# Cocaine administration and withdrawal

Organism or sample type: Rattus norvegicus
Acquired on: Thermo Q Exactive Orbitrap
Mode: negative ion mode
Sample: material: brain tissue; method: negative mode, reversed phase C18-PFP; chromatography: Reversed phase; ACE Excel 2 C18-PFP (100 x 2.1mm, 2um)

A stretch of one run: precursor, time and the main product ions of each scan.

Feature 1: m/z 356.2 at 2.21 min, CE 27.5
>50%: [194.1]

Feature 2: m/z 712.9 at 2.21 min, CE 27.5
>50%: [356.2]
<10%: [690.2,355.0,354.0]

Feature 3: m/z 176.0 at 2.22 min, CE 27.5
>50%: [175.9]
<10%: [157.0,148.9,148.0,132.9,131.1,115.0]

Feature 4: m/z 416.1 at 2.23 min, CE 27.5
>50%: [399.1]
10-50%: [398.4]
<10%: [400.2,397.2,373.3,372.3,224.1]

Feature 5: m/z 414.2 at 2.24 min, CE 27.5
>50%: [397.2]
10-50%: [398.2,396.2]
<10%: [341.1,190.0]

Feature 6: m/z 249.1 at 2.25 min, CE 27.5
>50%: [130.9]
<10%: [205.1,174.0,113.0,73.9]

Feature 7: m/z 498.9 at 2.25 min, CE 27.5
>50%: [249.0]

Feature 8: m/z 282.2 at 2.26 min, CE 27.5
>50%: [264.1,238.1]
10-50%: [265.1,239.1,220.1]
<10%: [207.1,202.0,163.0]

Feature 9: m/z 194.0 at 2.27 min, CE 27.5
>50%: [194.0,123.0]
10-50%: [134.9]
<10%: [152.1,124.0,122.1]

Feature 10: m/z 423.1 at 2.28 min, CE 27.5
>50%: [217.1]
10-50%: [379.1]
<10%: [380.1,261.1,218.1]

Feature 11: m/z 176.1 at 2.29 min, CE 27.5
>50%: [175.9]
<10%: [157.1,149.1,148.0,132.0]

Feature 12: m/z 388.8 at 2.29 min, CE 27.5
>50%: [194.0]

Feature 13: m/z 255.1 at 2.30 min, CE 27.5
>50%: [96.8]
<10%: [255.2,237.0,233.0,222.0,218.1,211.2,210.0,182.9,182.0,174.1]

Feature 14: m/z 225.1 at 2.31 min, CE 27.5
>50%: [207.2,82.9]
10-50%: [209.1,143.0,81.0]
<10%: [210.1,208.2,206.5,192.1,181.1,144.0,125.0,83.9]

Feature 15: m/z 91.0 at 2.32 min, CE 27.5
>50%: [91.0]
<10%: [88.9,70.9,59.0]

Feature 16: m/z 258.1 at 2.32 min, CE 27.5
>50%: [199.0]
10-50%: [240.1,178.1,170.1,74.0]
<10%: [241.2,239.0,215.1,214.2,212.1,182.0,179.0,145.1,126.1,121.1]

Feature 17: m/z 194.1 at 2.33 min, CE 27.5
>50%: [194.0,122.9]
10-50%: [134.9]
<10%: [152.0,124.0]

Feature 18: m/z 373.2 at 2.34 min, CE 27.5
>50%: [223.1,148.9]
10-50%: [356.1,355.3]
<10%: [357.2,342.2,340.4,329.2,311.1,285.2,245.2,224.1,206.0,150.0]

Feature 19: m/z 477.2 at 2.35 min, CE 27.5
>50%: [377.2]
10-50%: [378.2]

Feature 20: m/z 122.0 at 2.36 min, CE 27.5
>50%: [122.0]
10-50%: [78.0]
<10%: [77.0]

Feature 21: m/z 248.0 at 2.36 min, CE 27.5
>50%: [204.0]
10-50%: [134.0]

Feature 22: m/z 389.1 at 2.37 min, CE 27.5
>50%: [309.1,307.1]
10-50%: [310.1,308.3,289.2,277.0,265.2,263.0,233.0]
<10%: [374.1,278.0,264.1,248.1,245.2,234.1,231.1,201.0]

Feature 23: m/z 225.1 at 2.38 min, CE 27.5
>50%: [207.1,83.0]
10-50%: [143.1,125.0,80.9]
<10%: [209.1,208.2,192.0,181.1,180.0,84.0]

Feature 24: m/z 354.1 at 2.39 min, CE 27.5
>50%: [192.0]

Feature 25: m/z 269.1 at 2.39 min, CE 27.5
>50%: [251.1]
10-50%: [225.0,194.1,131.0]
<10%: [255.2,252.1,207.1,188.1,181.1,176.1,150.0,124.0,113.1,96.9]

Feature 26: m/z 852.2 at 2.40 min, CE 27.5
>50%: [499.1]
10-50%: [834.1,579.1,500.2,272.1]
<10%: [835.2,742.3,723.2,690.3,580.2,497.2,273.2,254.1]

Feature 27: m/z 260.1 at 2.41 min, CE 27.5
>50%: [131.0]
<10%: [131.9]

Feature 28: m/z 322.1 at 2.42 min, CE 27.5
>50%: [160.1]
<10%: [161.1]

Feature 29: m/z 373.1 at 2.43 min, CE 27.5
>50%: [356.1,223.0,149.0]
10-50%: [355.0]
<10%: [357.2,329.2,311.2,285.2,206.1,205.2,150.0]

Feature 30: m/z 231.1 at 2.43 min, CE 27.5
>50%: [156.0,73.9]
<10%: [213.1,188.1,187.1,156.8]

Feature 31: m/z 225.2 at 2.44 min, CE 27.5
>50%: [192.0,83.0]
10-50%: [207.1,193.1,142.9,80.9]
<10%: [209.2,208.2,176.0,148.8,125.0]

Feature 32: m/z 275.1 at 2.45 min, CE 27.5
>50%: [127.0]
10-50%: [231.1,230.2,147.1]
<10%: [232.1,128.0,109.0]

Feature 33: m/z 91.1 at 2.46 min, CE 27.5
>50%: [90.9]
<10%: [88.9,71.0,59.0]

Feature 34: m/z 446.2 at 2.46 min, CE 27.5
>50%: [366.1]
10-50%: [367.2,364.1]
<10%: [335.3,334.2]

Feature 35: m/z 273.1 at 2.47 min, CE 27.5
>50%: [229.1]

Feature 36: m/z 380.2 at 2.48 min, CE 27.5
>50%: [363.0]
<10%: [364.1]

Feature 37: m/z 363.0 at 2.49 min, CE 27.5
>50%: [319.0]
10-50%: [320.1,265.0]
<10%: [266.1]

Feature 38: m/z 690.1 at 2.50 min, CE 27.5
>50%: [499.1]
10-50%: [500.3,272.0]
<10%: [672.0,497.0]

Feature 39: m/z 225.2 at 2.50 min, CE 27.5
>50%: [82.9]
10-50%: [207.1,143.1,80.9]
<10%: [209.1,208.0,182.2,181.1,126.0,125.1,83.9]

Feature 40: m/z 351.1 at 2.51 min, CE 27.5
>50%: [307.1]
10-50%: [333.1,308.1,289.1,263.1]
<10%: [334.1,290.1,277.1,264.2]
